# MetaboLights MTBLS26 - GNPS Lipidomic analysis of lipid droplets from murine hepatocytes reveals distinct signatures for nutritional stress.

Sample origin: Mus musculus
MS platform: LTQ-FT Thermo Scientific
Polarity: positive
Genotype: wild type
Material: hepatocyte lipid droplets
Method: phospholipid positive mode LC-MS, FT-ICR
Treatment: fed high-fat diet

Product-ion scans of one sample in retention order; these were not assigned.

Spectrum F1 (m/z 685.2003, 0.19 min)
# mz	norm. int. (%)
341.077	32.8
342.123	21.5
354.980	15.0
356.069	20.7
429.033	36.2
430.013	100.0
525.361	7.5
565.235	3.0
577.595	3.4
624.778	4.1
631.687	4.9
635.681	3.4
637.360	9.2
638.508	3.2
649.048	3.0
662.739	12.5
665.015	6.5
666.780	19.1
667.403	12.4
668.689	3.2
672.543	8.9
675.953	3.4

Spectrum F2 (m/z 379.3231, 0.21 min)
# mz	norm. int. (%)
147.034	8.3
237.182	4.3
249.000	3.4
255.051	11.1
292.274	13.2
315.364	3.0
322.915	47.7
332.857	10.2
336.806	29.7
337.881	70.8
338.963	29.3
351.684	7.3
357.141	7.7
360.783	100.0
361.342	35.2
362.407	10.3
365.404	9.4
369.835	14.6
370.859	6.7
373.954	27.9

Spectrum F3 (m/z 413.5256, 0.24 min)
# mz	norm. int. (%)
135.950	3.3
149.137	2.5
173.054	3.4
227.962	3.8
242.954	2.9
255.283	5.8
296.679	4.4
300.042	2.7
301.247	21.6
313.183	5.1
361.263	5.7
363.873	3.3
367.235	5.7
371.738	9.0
385.437	5.7
389.377	7.3
389.942	3.8
391.226	2.9
395.012	69.1
395.978	20.4
396.803	100.0
403.905	12.2

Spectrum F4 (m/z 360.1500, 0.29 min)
# mz	norm. int. (%)
162.939	2.9
179.947	6.1
197.988	6.0
258.749	2.4
288.841	11.1
306.732	11.6
315.972	8.9
323.912	5.9
324.817	91.6
341.837	5.8
342.757	100.0

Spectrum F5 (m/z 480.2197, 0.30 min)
# mz	norm. int. (%)
195.037	3.9
248.940	24.4
249.958	16.6
252.000	4.4
269.914	12.7
327.953	4.9
394.104	5.2
395.818	11.0
396.801	15.4
403.686	3.0
405.899	6.4
406.966	3.5
419.993	6.8
420.685	3.8
421.236	3.5
421.982	23.7
434.006	100.0
436.015	9.9
443.991	6.7
447.349	7.4
462.375	10.9
471.222	4.7

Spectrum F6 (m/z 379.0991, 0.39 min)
# mz	norm. int. (%)
189.901	55.5
205.216	3.3
239.039	3.7
248.882	3.9
281.076	2.9
291.088	15.4
294.092	2.7
318.114	3.4
319.113	20.2
320.075	2.8
332.254	20.8
333.148	19.4
334.186	100.0
335.203	37.1
337.187	3.2
343.228	3.4
347.116	3.7
351.290	5.1
360.071	18.0
361.070	38.7
362.146	14.1
370.387	5.6

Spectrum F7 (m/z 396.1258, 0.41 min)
# mz	norm. int. (%)
248.949	4.6
323.044	2.6
352.039	57.5
359.879	100.0
364.277	2.0
377.170	2.7
378.182	21.8
379.206	4.5

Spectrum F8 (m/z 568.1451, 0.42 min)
# mz	norm. int. (%)
133.040	3.8
183.915	3.8
283.234	4.1
322.310	12.5
323.241	4.1
396.055	4.2
435.198	9.3
436.193	32.1
442.877	4.3
453.392	4.4
454.376	4.8
485.399	6.1
494.904	7.8
514.179	4.7
523.534	8.9
539.328	6.0
545.223	8.3
545.818	4.4
549.360	100.0
550.458	58.2
558.402	10.0
559.175	3.9

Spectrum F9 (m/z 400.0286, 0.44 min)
# mz	norm. int. (%)
156.992	2.5
227.890	4.1
249.835	3.1
255.245	4.0
269.292	3.9
284.264	2.9
302.356	2.9
318.122	2.8
326.158	5.8
340.200	10.0
341.199	3.3
353.914	3.1
356.053	52.6
363.318	5.8
364.238	5.1
367.296	4.1
368.314	6.7
369.275	4.4
381.273	36.7
382.193	48.3
382.940	100.0
390.328	4.9

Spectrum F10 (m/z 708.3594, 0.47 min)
# mz	norm. int. (%)
204.045	3.1
206.073	17.0
628.280	7.5
646.298	100.0
690.265	59.0

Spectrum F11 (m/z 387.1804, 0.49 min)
# mz	norm. int. (%)
96.931	5.0
102.956	2.6
104.946	100.0
108.947	2.7
118.937	8.8
126.930	17.6
136.924	2.9
144.920	4.9
232.933	4.0
244.958	3.9
262.910	14.2
265.030	9.4
280.969	29.7
369.086	5.1

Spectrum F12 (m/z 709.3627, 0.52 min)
# mz	norm. int. (%)
204.165	2.5
206.015	12.3
207.035	4.2
629.331	8.1
646.276	4.4
647.289	100.0
691.229	68.1
691.767	4.0

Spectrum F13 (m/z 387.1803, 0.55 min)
# mz	norm. int. (%)
96.904	4.2
102.939	2.7
104.990	100.0
108.859	3.4
118.936	8.3
126.928	18.6
136.983	2.9
144.954	4.9
232.926	4.2
244.995	3.4
262.960	15.3
264.998	10.3
280.951	33.4
369.079	5.2

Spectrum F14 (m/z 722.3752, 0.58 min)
# mz	norm. int. (%)
190.909	2.4
192.138	5.7
197.138	4.8
204.179	53.7
206.109	100.0
215.053	5.1
276.818	2.3
337.404	5.9
431.234	5.0
449.314	5.7
453.545	2.6
495.038	5.0
497.455	2.4
499.231	4.4
549.592	5.5
581.402	6.6
605.909	2.2
680.771	4.8
686.010	19.1
687.324	5.8
690.904	11.7
704.370	33.5

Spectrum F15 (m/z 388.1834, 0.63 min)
# mz	norm. int. (%)
97.004	5.6
104.940	100.0
105.955	55.6
109.017	3.6
109.950	2.1
118.937	9.8
119.933	4.4
126.942	20.1
128.042	6.7
137.084	2.1
145.000	4.7
145.914	2.7
234.117	3.5
245.031	3.1
246.077	3.4
262.922	7.3
263.951	14.3
265.009	4.6
266.179	8.7
280.957	17.0
281.997	30.0
370.065	10.0

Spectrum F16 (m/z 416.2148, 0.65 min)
# mz	norm. int. (%)
97.019	2.2
118.969	100.0
119.958	63.6
127.071	6.5
127.901	3.0
132.963	7.6
134.035	4.0
145.004	2.4
277.018	2.0
277.953	6.7
279.218	2.2
280.189	2.7
295.126	11.6
296.040	15.0
328.055	3.4
398.243	5.2

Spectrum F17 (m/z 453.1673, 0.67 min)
# mz	norm. int. (%)
209.978	8.0
226.222	5.6
227.093	8.4
229.955	4.6
239.092	8.8
249.006	8.7
289.957	9.1
313.221	5.5
325.316	6.2
336.317	8.4
339.415	11.1
347.187	11.3
359.229	6.6
371.307	4.9
407.361	27.2
408.401	5.1
409.504	4.5
425.181	7.7
434.260	10.8
435.371	100.0
436.130	13.2
444.489	5.0

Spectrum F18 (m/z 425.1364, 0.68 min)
# mz	norm. int. (%)
180.077	5.4
211.091	7.2
233.098	3.9
256.982	8.5
266.270	4.1
313.046	5.5
317.136	4.0
319.167	6.0
331.291	7.8
359.278	4.0
365.246	11.4
366.257	8.8
367.301	5.0
380.814	4.2
387.030	5.7
388.145	6.2
388.727	19.0
393.319	4.0
397.350	10.8
406.327	15.8
407.268	100.0
408.176	7.1

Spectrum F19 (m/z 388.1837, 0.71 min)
# mz	norm. int. (%)
97.011	4.8
104.976	100.0
105.967	59.9
109.010	3.5
118.968	9.5
119.900	6.1
126.902	22.8
128.034	8.9
137.020	2.0
138.021	3.2
145.007	6.2
234.005	4.2
246.082	4.0
262.953	7.7
263.922	16.3
265.120	6.0
266.098	7.4
280.951	18.5
282.004	28.9
369.994	7.8

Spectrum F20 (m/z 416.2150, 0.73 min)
# mz	norm. int. (%)
118.985	100.0
120.001	60.9
127.035	5.5
132.977	6.1
134.052	3.7
151.009	2.5
277.128	3.0
278.013	5.3
280.272	3.3
295.026	8.6
296.063	16.7
327.903	3.4
398.138	7.7

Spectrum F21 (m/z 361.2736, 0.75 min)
# mz	norm. int. (%)
90.935	12.4
117.083	16.5
118.994	22.8
121.065	11.5
129.021	13.1
131.012	20.9
132.968	19.0
147.010	14.3
156.979	18.5
159.017	11.5
161.111	13.8
170.993	22.7
175.072	15.0
184.989	15.1
199.086	13.8
201.102	16.6
203.076	61.4
213.119	10.0
269.128	100.0
287.247	12.9
316.971	36.0
343.151	18.4

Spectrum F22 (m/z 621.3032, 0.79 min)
# mz	norm. int. (%)
203.259	2.1
260.997	3.2
269.247	15.6
287.347	2.7
317.137	4.0
335.177	8.9
361.162	67.8
387.804	3.2
565.132	4.3
585.192	4.4
586.227	2.1
603.166	100.0

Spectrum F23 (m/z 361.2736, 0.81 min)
# mz	norm. int. (%)
90.951	11.1
104.989	12.1
116.984	15.9
118.967	20.4
128.950	14.6
130.995	20.5
132.989	14.2
144.992	12.1
147.020	10.3
157.006	19.4
159.127	11.8
161.024	10.3
171.036	23.7
175.048	14.6
185.047	14.7
187.060	10.3
199.097	14.9
201.074	13.1
203.085	60.6
213.054	10.0
269.142	100.0
287.123	16.2

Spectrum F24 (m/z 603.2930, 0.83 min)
# mz	norm. int. (%)
155.026	5.5
185.143	3.5
189.150	5.9
199.202	3.8
203.228	5.0
243.083	2.3
259.271	5.1
260.987	2.3
269.161	88.7
287.171	65.0
298.897	4.4
316.974	21.4
335.007	8.7
343.272	5.6
361.190	100.0
441.166	10.2
449.282	3.3
585.094	41.2
585.601	3.1

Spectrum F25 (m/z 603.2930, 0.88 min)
# mz	norm. int. (%)
154.987	6.0
185.140	2.3
189.186	3.5
199.093	3.8
203.097	5.0
213.155	2.8
245.271	2.2
259.227	4.7
261.067	4.0
269.159	85.3
287.167	68.1
299.064	4.3
317.003	21.3
335.134	10.6
343.179	6.1
361.219	100.0
441.184	12.8
449.347	3.4
585.155	36.5

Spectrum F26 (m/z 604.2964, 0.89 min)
# mz	norm. int. (%)
154.957	2.8
190.197	3.0
203.186	3.4
260.222	2.4
261.033	4.2
265.210	3.8
269.249	39.7
270.169	79.4
287.182	28.4
288.193	61.9
299.114	2.6
314.941	2.6
317.064	23.2
318.089	6.9
335.019	10.6
336.110	5.6
344.385	4.5
361.167	30.0
362.323	100.0
442.282	13.0
563.287	5.1
586.172	59.1

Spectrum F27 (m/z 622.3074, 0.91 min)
# mz	norm. int. (%)
269.154	10.1
270.283	9.3
288.361	2.9
313.036	2.7
361.254	11.7
362.254	13.4
376.234	2.7
401.405	2.9
439.773	2.7
455.221	2.5
517.320	2.8
521.176	3.9
525.492	2.3
527.144	2.2
535.184	8.2
569.048	2.3
586.137	2.3
598.585	2.1
603.203	5.9
604.301	100.0
605.451	3.4

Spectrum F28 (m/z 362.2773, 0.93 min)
# mz	norm. int. (%)
105.044	18.5
117.098	19.1
119.077	28.3
120.941	13.1
129.058	12.1
131.097	17.6
131.996	16.2
133.124	16.8
134.081	12.8
147.134	12.0
157.061	14.8
162.116	12.1
171.026	29.4
202.069	17.8
203.160	33.5
204.137	53.8
242.199	18.4
269.183	49.5
270.255	100.0
288.214	21.3
318.058	17.5
344.207	27.1

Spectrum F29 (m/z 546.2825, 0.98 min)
# mz	norm. int. (%)
155.074	3.1
269.227	10.2
287.237	14.7
361.195	34.0
374.186	2.1
441.236	23.1
459.452	3.0
485.225	12.7
508.206	2.1
528.073	100.0
528.582	7.3
529.226	3.5

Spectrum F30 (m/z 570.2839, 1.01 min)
# mz	norm. int. (%)
184.105	3.2
185.198	4.6
195.195	2.2
227.172	4.8
293.168	14.9
309.285	2.1
311.183	17.4
339.414	3.2
385.312	40.3
398.405	3.1
465.268	14.9
480.343	2.9
483.380	2.5
509.277	9.7
524.356	2.0
525.288	5.2
526.338	10.6
534.161	3.8
552.073	100.0
553.463	2.2

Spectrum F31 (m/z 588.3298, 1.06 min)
# mz	norm. int. (%)
148.011	37.1
184.144	2.7
228.078	12.7
570.237	100.0

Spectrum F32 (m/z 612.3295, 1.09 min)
# mz	norm. int. (%)
148.044	21.5
228.094	16.9
355.093	13.0
356.145	9.0
357.037	29.8
576.046	2.7
582.270	3.6
594.198	100.0

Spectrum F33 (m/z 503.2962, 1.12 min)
# mz	norm. int. (%)
270.277	4.6
281.067	10.7
288.200	6.5
361.191	11.8
362.202	94.6
442.298	8.7
460.233	3.1
485.159	100.0

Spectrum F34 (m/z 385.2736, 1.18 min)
# mz	norm. int. (%)
90.928	57.8
104.973	70.3
106.935	42.4
116.940	70.0
119.010	70.4
120.955	38.2
128.993	64.2
130.995	100.0
133.000	67.9
142.999	61.9
144.998	81.7
146.988	49.0
156.991	58.5
159.010	69.9
161.061	54.2
169.003	56.7
171.044	68.9
173.034	55.6
183.036	44.9
185.035	63.3
197.070	41.7
199.057	54.9

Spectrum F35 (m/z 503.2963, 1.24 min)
# mz	norm. int. (%)
220.990	3.5
270.331	2.9
281.039	56.6
288.271	3.7
341.027	4.5
361.226	4.1
362.267	58.6
414.972	11.0
442.329	13.7
460.315	14.1
485.161	100.0

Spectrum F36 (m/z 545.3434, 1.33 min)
# mz	norm. int. (%)
183.973	43.1
184.993	10.8
527.314	100.0

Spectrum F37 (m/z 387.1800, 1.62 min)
# mz	norm. int. (%)
97.020	4.8
103.028	3.1
104.974	100.0
109.022	3.1
118.947	8.2
126.920	17.4
137.130	2.3
144.870	4.1
233.017	3.4
245.081	3.0
262.925	16.0
265.010	8.1
280.991	28.9
369.143	5.0

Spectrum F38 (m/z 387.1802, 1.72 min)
# mz	norm. int. (%)
96.979	4.4
104.975	100.0
109.013	4.1
119.047	9.8
126.999	17.9
137.012	3.0
145.057	4.5
233.057	4.7
245.067	3.6
263.011	16.2
265.128	9.5
281.095	28.9
331.091	3.2
369.217	10.3

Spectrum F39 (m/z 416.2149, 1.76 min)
# mz	norm. int. (%)
117.103	2.1
118.990	100.0
119.957	54.4
126.908	7.0
127.955	2.5
132.952	6.4
133.958	3.7
276.958	2.7
277.997	4.4
294.980	6.9
295.972	13.4
398.208	2.3

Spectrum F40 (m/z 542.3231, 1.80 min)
# mz	norm. int. (%)
183.967	37.5
483.279	19.0
524.248	100.0

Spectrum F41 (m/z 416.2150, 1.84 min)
# mz	norm. int. (%)
117.081	2.2
118.988	100.0
119.948	55.5
126.911	7.1
132.956	6.1
134.045	3.5
276.979	3.5
277.948	5.6
280.006	2.1
295.010	9.3
295.962	13.0
398.207	2.3

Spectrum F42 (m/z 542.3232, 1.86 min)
# mz	norm. int. (%)
183.986	34.2
483.175	15.7
524.306	100.0

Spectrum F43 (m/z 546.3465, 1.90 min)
# mz	norm. int. (%)
183.973	27.5
185.007	11.4
186.011	6.8
526.436	3.0
528.283	100.0
529.300	4.4

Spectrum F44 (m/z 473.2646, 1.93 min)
# mz	norm. int. (%)
119.094	58.3
254.273	11.2
295.039	18.0
314.902	32.6
316.320	26.4
337.257	37.8
339.273	12.0
360.364	8.2
363.000	8.9
385.273	8.6
402.364	9.2
413.956	24.0
415.234	37.9
417.364	8.2
424.963	21.8
427.135	19.9
427.909	8.8
437.309	45.2
449.546	35.8
451.281	40.9
455.272	100.0
467.436	51.2

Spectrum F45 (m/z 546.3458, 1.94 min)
# mz	norm. int. (%)
183.978	30.2
184.964	11.5
186.056	7.4
526.395	2.7
528.280	100.0
529.184	4.4

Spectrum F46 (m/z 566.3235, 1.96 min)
# mz	norm. int. (%)
183.986	30.4
507.219	62.4
548.240	100.0

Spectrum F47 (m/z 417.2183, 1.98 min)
# mz	norm. int. (%)
118.980	100.0
119.934	66.3
120.991	18.2
126.888	6.4
128.085	2.6
129.002	3.2
133.039	4.9
133.997	4.5
135.097	2.7
152.029	2.2
278.011	4.6
279.032	5.8
280.100	2.1
296.012	9.9
297.095	15.9
329.058	2.7
399.205	5.4

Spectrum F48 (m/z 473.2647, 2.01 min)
# mz	norm. int. (%)
118.984	19.9
201.182	5.5
316.182	7.2
319.141	21.7
337.137	11.1
339.128	15.1
351.273	5.3
374.407	13.5
406.951	13.6
415.364	5.2
427.358	36.1
428.000	5.3
441.468	26.7
454.411	57.9
455.194	100.0
458.503	34.4

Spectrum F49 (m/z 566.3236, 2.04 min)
# mz	norm. int. (%)
183.982	34.6
507.243	69.8
548.239	100.0

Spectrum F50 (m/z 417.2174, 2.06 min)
# mz	norm. int. (%)
119.000	100.0
119.966	64.2
121.062	16.7
126.987	6.6
127.983	4.9
129.071	2.5
132.987	6.8
134.008	4.2
277.966	4.0
279.046	5.0
295.946	8.5
297.048	18.6
399.183	6.3

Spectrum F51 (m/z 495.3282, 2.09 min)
# mz	norm. int. (%)
183.968	30.4
185.013	10.5
437.168	6.5
477.268	100.0

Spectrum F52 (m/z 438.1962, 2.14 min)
# mz	norm. int. (%)
303.045	59.1
304.080	100.0
305.261	4.6
378.256	4.8
394.083	2.6
402.434	6.2
408.281	2.2
419.347	9.8
420.362	14.4

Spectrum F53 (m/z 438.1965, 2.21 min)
# mz	norm. int. (%)
265.097	3.2
303.090	79.2
304.064	100.0
369.904	2.4
392.219	5.8
419.373	9.4
420.276	16.7
421.207	4.8

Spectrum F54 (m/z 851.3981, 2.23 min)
# mz	norm. int. (%)
437.251	100.0
551.531	20.8
576.462	3.7
577.412	58.7
790.818	2.0
815.135	5.8
833.502	5.3

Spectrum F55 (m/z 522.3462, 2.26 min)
# mz	norm. int. (%)
183.957	27.1
184.996	12.8
185.981	8.0
502.377	3.7
504.311	100.0

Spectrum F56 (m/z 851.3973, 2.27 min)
# mz	norm. int. (%)
437.207	100.0
550.768	4.2
551.636	19.8
577.490	67.5
579.402	3.9
771.052	4.3
791.965	4.3
833.407	5.0

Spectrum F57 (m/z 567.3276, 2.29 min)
# mz	norm. int. (%)
184.004	51.8
185.091	5.8
429.380	5.2
433.031	2.3
507.218	91.7
508.204	61.8
548.299	90.1
549.273	100.0

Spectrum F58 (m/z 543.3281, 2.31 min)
# mz	norm. int. (%)
184.082	40.4
185.104	5.3
483.255	20.5
484.290	24.5
524.326	51.2
525.300	100.0

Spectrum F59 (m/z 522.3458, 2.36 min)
# mz	norm. int. (%)
183.978	29.2
184.977	12.7
186.011	8.2
502.409	3.3
504.274	100.0

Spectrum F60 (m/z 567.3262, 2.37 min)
# mz	norm. int. (%)
183.983	41.9
185.136	2.3
429.458	4.6
507.206	96.0
508.242	51.6
548.282	100.0
549.306	65.3
